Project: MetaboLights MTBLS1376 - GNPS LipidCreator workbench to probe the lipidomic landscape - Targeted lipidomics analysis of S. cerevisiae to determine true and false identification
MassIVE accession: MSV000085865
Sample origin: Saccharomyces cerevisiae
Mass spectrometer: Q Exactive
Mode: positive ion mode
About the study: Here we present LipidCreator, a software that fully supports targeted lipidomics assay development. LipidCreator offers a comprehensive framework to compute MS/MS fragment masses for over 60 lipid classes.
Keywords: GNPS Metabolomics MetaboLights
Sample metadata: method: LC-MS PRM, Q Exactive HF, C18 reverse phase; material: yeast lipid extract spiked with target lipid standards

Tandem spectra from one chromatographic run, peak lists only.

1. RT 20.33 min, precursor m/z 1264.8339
169.136:4|211.875:6|211.903:8|211.911:22|211.928:100|211.940:20|211.968:5|258.067:4|318.892:4|382.863:6|465.755:5|491.411:6|653.555:5|1138.347:5

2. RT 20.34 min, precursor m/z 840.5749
64.891:2|64.972:2|67.920:2|90.120:2|93.992:2|118.136:2|129.063:2|136.136:2|143.175:2|234.883:2|346.694:2|478.900:2|482.852:2|523.833:2|528.777:21|546.789:100|626.753:13|644.765:33|711.979:9

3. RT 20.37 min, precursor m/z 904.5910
76.049:4|89.017:5|211.891:31|211.911:25|211.917:30|211.929:100|211.941:25|272.196:5|410.403:6|544.296:4|550.435:5|597.616:5

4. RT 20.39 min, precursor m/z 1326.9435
104.062:5|143.827:5|211.885:9|211.911:9|211.919:69|211.932:100|275.201:5|450.901:5|703.828:6

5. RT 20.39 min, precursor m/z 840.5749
61.068:2|64.921:2|77.082:2|168.956:2|182.216:2|280.143:2|319.741:2|427.021:2|427.965:2|459.102:2|524.808:2|528.778:25|546.789:100|600.151:2|608.743:5|626.754:13|644.766:25|712.596:4|799.920:2|803.994:2

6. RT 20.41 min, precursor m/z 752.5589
158.961:5|211.868:5|211.898:26|211.923:95|211.936:63|246.302:5|262.907:100|308.218:6|357.945:6|360.884:76|384.831:5|458.861:6|582.073:5|750.160:6

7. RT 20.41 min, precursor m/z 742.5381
67.980:2|125.055:2|224.783:2|364.153:2|506.794:3|510.768:4|525.273:2|528.735:3|528.778:59|546.788:100|608.745:4|644.761:2|700.129:2|712.498:4

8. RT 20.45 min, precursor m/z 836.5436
184.074:10|211.895:13|211.922:95|211.935:100|238.998:6|367.046:6|547.471:7|818.218:7|830.385:6

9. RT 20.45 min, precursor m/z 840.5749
65.003:2|65.021:2|111.089:2|116.917:2|122.029:2|481.785:2|528.777:24|538.253:2|546.788:100|608.743:3|621.549:2|626.755:12|644.765:24|712.533:4|712.595:4|724.503:2|815.504:2

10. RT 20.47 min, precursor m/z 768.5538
53.973:4|67.984:4|97.859:4|316.939:4|341.304:5|467.373:95|495.405:100|576.357:5|579.535:57|712.655:13|734.060:4

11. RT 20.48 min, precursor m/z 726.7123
51.937:4|55.002:4|58.955:5|145.968:5|211.888:11|211.898:9|211.923:100|211.935:69|228.055:5|265.933:5|381.314:6|399.326:25|408.171:5|409.310:9|427.320:29|434.476:5|713.299:6

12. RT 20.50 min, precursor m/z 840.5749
63.035:2|67.961:2|90.059:2|211.888:2|211.897:4|211.924:40|211.936:16|468.292:2|524.806:2|528.777:17|546.788:100|606.120:1|608.745:3|622.232:2|626.753:9|644.764:25|778.041:2|810.219:2

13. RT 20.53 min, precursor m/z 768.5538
60.919:4|204.207:5|319.339:5|354.086:5|359.190:4|467.373:100|495.404:77|530.343:4|543.974:5|579.534:50|600.574:5|612.205:5|712.774:21|752.354:6

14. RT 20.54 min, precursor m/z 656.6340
53.912:4|58.090:4|65.995:4|211.902:5|211.918:22|211.930:100|300.181:5|383.316:23|467.409:6|469.280:4|482.340:5|551.499:5|604.885:6|647.456:4

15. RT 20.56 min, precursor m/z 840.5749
109.862:2|242.767:2|484.518:2|528.778:23|546.788:100|566.818:2|608.743:2|626.754:14|644.766:24|712.550:6|820.673:2

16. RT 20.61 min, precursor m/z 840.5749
90.968:2|141.975:2|197.851:2|374.378:2|528.778:22|546.788:100|555.494:2|626.754:11|644.764:26|695.197:2|712.514:3|712.576:3

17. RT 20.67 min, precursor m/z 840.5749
66.969:2|196.979:2|382.120:2|407.712:2|468.463:2|506.795:3|528.777:25|546.789:100|567.356:2|608.741:2|626.756:13|644.765:24|712.575:4|721.444:2|804.853:2

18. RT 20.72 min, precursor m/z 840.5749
68.078:2|89.961:2|114.019:2|445.522:2|453.370:2|528.779:24|546.789:100|608.743:3|626.754:9|635.767:2|644.765:26|693.439:2|712.022:8|749.098:2

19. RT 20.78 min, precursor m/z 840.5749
237.111:2|264.935:2|283.015:2|293.803:2|301.675:2|305.865:2|369.979:2|394.428:2|455.755:2|528.776:17|546.788:100|608.742:3|626.754:12|644.765:25|651.441:2|711.973:3|808.042:2|815.391:2

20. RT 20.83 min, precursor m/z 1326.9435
110.137:5|139.079:5|211.872:7|211.900:33|211.922:75|211.934:100|482.352:6|512.065:6|523.475:9|524.475:7|626.933:6|683.705:6|685.338:6|766.469:6|881.539:7|1206.516:7|1300.704:6

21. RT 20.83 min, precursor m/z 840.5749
142.948:10|144.161:2|195.796:2|222.838:2|257.848:2|524.809:3|528.778:26|546.788:100|603.541:2|608.745:3|626.755:8|644.765:26|712.537:4|712.599:3|720.648:8

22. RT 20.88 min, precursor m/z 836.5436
62.957:6|66.082:5|70.887:7|111.141:5|160.836:6|195.175:5|211.896:27|211.921:94|211.933:100|458.143:8|466.739:6|510.088:7|548.474:7|549.485:11|565.474:7

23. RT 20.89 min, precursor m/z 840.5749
64.956:2|142.948:16|331.747:2|354.737:2|408.059:2|528.779:18|532.991:2|546.788:100|626.754:15|644.764:25|712.314:6|720.646:8|781.626:3

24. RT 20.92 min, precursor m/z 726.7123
58.043:4|62.958:6|92.114:4|121.010:4|131.086:4|131.176:4|149.925:4|175.191:4|211.893:8|211.923:100|211.936:38|233.796:4|269.200:4|365.319:7|374.396:4|393.315:6|409.310:17|427.320:8|584.516:5|619.738:5

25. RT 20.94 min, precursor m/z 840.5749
62.922:2|71.037:2|139.892:2|142.948:4|202.246:2|211.886:3|211.895:3|211.924:40|211.937:20|238.733:2|509.418:2|528.778:24|546.788:100|558.561:2|603.213:2|608.744:3|626.752:12|644.764:24|720.647:3|731.293:2|749.493:2|781.617:2

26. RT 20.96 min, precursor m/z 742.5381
64.953:2|65.004:2|139.842:2|187.190:2|190.814:2|311.815:1|404.847:2|487.741:2|510.766:4|528.778:66|546.788:100|549.487:3|577.519:14|608.741:2|626.754:7|644.766:2|712.761:7

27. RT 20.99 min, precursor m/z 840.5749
76.947:2|88.110:1|108.025:2|127.168:2|129.923:2|324.081:1|460.294:2|490.058:2|528.779:25|546.740:3|546.788:100|599.864:2|600.275:2|608.746:3|626.754:9|644.764:21|712.627:3|722.103:2

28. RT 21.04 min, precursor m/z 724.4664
65.922:6|68.072:6|104.057:5|114.152:5|181.855:5|211.890:10|211.921:100|211.934:85|285.034:5|303.889:5|329.210:6|367.776:5|531.544:6

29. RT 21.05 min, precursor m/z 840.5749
101.054:2|138.119:2|177.894:2|179.194:2|184.073:2|186.218:2|200.803:2|200.992:2|205.244:2|230.873:2|252.065:2|374.081:2|528.778:25|546.788:100|626.753:13|644.764:23|712.574:4

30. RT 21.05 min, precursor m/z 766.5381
136.073:5|136.079:5|155.096:6|181.903:5|211.866:7|211.891:32|211.898:34|211.921:69|211.933:100|219.002:6|451.081:5|489.953:6|525.209:6|603.873:6|645.706:7

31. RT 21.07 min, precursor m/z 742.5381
54.987:1|229.144:2|257.831:2|363.654:2|407.825:2|493.925:2|510.766:6|528.778:73|528.823:3|546.789:100|577.519:15|596.536:2|608.746:3|626.756:6|712.790:8|732.130:2

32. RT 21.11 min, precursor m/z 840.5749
65.938:2|84.062:2|102.075:2|135.834:2|140.166:2|145.005:2|194.029:2|214.244:2|439.342:8|521.455:4|528.778:26|546.788:100|626.754:12|644.765:22|712.570:6|790.706:2

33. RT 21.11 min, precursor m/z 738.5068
62.966:6|69.067:5|97.094:5|211.890:11|211.921:96|211.933:100|411.502:5|417.308:5|611.471:7|612.767:6

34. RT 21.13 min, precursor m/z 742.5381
54.042:1|107.957:1|123.101:2|256.049:1|298.780:2|359.704:2|404.848:2|414.776:2|426.830:3|430.380:2|510.767:10|528.778:68|535.975:2|546.788:100|577.518:6|608.742:2|644.765:2|696.014:2|712.506:9

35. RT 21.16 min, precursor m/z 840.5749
95.086:3|109.101:8|113.096:3|173.118:4|229.132:2|411.312:8|439.342:17|463.341:3|465.358:7|467.369:2|481.351:7|519.438:3|521.454:17|528.777:22|537.453:2|546.788:100|608.743:3|626.754:12|644.765:25|692.583:9|712.094:5|817.503:2

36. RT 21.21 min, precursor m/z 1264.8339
92.883:4|99.872:5|153.049:4|172.038:5|178.201:4|196.083:4|211.867:4|211.896:9|211.925:100|211.938:43|337.364:4|369.226:4|505.423:4|631.687:4|871.454:5|969.208:6|1014.552:5

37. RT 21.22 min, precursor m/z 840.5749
86.990:2|173.117:2|227.804:2|248.279:2|411.313:3|439.342:11|463.342:3|467.374:3|481.353:3|493.388:2|521.456:11|528.777:22|530.882:2|546.789:100|608.741:2|626.755:14|644.764:25|711.993:8|741.614:2|827.734:2

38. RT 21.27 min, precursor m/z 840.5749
167.157:2|206.113:2|439.342:3|510.768:2|521.456:4|524.021:2|528.778:19|546.788:100|608.744:3|626.754:12|644.766:24|692.590:2|712.121:2|712.183:4

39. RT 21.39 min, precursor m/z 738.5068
155.143:3|156.146:2|237.221:3|238.225:3|465.394:33|466.397:100|467.400:95|495.431:1|547.471:6|548.475:25|549.479:45|712.661:2

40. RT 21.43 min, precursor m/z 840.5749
104.100:4|113.060:4|125.096:5|132.875:4|140.883:4|187.064:4|200.016:4|208.915:4|345.910:4|408.668:3|415.239:4|439.343:8|465.356:5|521.457:26|528.777:21|546.789:100|549.485:4|586.235:4|598.486:4|626.752:14|644.764:27|712.582:7

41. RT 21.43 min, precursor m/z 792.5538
56.050:4|74.061:21|74.097:45|161.108:4|202.769:4|211.891:100|211.904:13|211.914:18|211.923:24|211.932:24|211.941:14|211.950:5|228.945:4|386.115:5|474.103:4|549.484:5

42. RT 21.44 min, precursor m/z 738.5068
155.143:3|156.146:1|237.221:3|238.225:2|437.363:1|438.365:2|439.368:2|465.394:33|466.397:99|467.400:100|494.429:1|495.431:2|547.473:5|548.475:23|549.479:40|577.509:2|712.688:1

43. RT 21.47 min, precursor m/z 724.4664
62.929:5|112.103:4|133.892:5|211.865:7|211.892:100|211.906:23|211.918:34|211.927:42|211.937:33|211.946:8|477.879:4|621.281:5|710.311:5

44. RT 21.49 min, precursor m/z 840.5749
301.272:2|360.209:2|479.967:3|521.455:3|524.807:3|528.776:21|546.788:100|608.739:3|626.753:11|639.079:3|644.766:20|712.558:9

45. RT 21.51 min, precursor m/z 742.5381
465.395:6|466.398:9|487.375:18|488.379:40|510.767:8|528.778:66|546.788:100|548.477:3|570.458:10|608.744:6|712.793:4

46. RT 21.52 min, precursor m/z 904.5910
65.920:4|79.895:4|175.997:4|271.069:4|321.317:4|427.936:4|482.073:4|512.719:4|536.075:4|545.456:6|547.471:39|573.487:100|712.704:7|712.776:12|827.715:6

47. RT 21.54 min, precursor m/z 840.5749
74.873:2|76.915:3|142.888:2|163.867:2|179.982:2|267.287:3|319.124:2|437.779:2|507.614:2|528.779:27|546.789:100|580.112:2|608.743:3|626.754:11|644.765:26|712.533:7|712.601:3

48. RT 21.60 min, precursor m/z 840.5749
108.930:2|126.961:3|257.119:2|279.952:2|320.864:2|434.464:3|445.972:2|510.773:2|528.777:24|539.045:2|540.466:2|546.788:100|608.743:3|625.439:3|626.755:8|644.765:29|711.985:3|712.049:9|737.136:3|790.670:2|833.997:3

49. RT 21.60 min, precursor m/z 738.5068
393.315:6|439.370:6|463.379:18|464.381:36|465.390:58|466.397:93|467.401:100|521.786:5|548.475:5|549.479:25|550.489:15|551.494:25|711.954:7|712.015:9

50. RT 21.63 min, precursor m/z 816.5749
77.951:5|156.007:5|184.073:65|211.912:7|211.921:47|211.934:100|255.056:6|270.155:5|305.679:5|639.339:6|798.641:8

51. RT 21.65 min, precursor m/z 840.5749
65.025:2|105.877:2|130.101:2|142.948:3|178.046:2|267.269:2|317.867:2|334.897:2|377.826:2|381.687:2|528.777:17|546.788:100|608.742:4|626.757:14|644.766:22|711.985:8|798.121:2

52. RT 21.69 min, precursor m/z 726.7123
53.046:11|62.000:12|73.043:11|101.855:14|125.123:11|188.212:11|342.819:11|375.303:15|505.815:13|628.745:23|668.734:19|680.720:47|708.687:100|712.911:14|712.979:40

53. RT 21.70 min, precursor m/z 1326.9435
96.102:5|143.146:5|165.043:5|167.103:5|197.071:5|211.880:5|211.913:7|211.922:50|211.934:100|211.955:5|235.976:4|282.082:5|314.841:5|364.378:5|523.472:11|742.291:5|757.078:6|888.120:5|1033.741:5|1191.891:6

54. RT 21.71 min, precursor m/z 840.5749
64.937:2|77.104:2|121.102:3|130.876:2|315.237:2|317.027:2|347.808:2|467.225:2|482.065:2|521.507:2|528.778:20|546.788:100|608.743:3|626.755:12|644.764:24|712.594:4

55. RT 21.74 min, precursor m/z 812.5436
122.938:6|211.883:6|211.924:100|211.937:67|253.868:5|378.157:5|451.205:6|467.410:46|596.348:6|688.878:5|740.143:6

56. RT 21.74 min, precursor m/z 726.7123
110.901:5|115.854:5|138.905:4|283.994:5|453.393:5|454.397:10|455.401:9|466.396:6|467.401:9|476.511:6|498.107:6|499.098:5|505.825:6|537.477:9|619.743:5|628.747:10|677.739:5|680.720:18|683.312:4|708.684:22|713.211:7|726.703:100

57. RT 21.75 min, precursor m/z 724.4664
84.056:2|105.120:2|117.956:2|135.918:2|155.143:3|354.312:2|409.842:2|425.362:4|439.379:7|451.378:37|453.394:100|453.430:3|465.394:81|467.409:28|479.409:15|535.472:61|549.485:8|570.914:2

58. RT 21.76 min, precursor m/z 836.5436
71.044:4|100.019:4|118.898:3|127.035:3|142.014:4|147.117:3|149.938:3|207.047:3|211.928:100|468.736:4|549.485:18|563.463:5|603.495:4

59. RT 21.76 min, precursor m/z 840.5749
109.101:2|134.007:2|138.958:2|177.010:2|177.864:2|187.949:2|209.938:2|247.274:2|320.389:2|528.778:15|546.788:100|573.207:2|608.745:3|626.755:15|642.006:2|644.765:19|712.529:9|821.314:2

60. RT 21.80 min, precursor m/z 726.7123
73.952:3|78.091:3|116.861:3|211.930:100|238.807:4|377.319:5|383.867:4|393.317:4|405.477:4|453.388:5|455.400:5|472.485:4|619.742:6|628.747:18|677.731:4|680.722:15|688.729:4|708.688:6|711.207:4
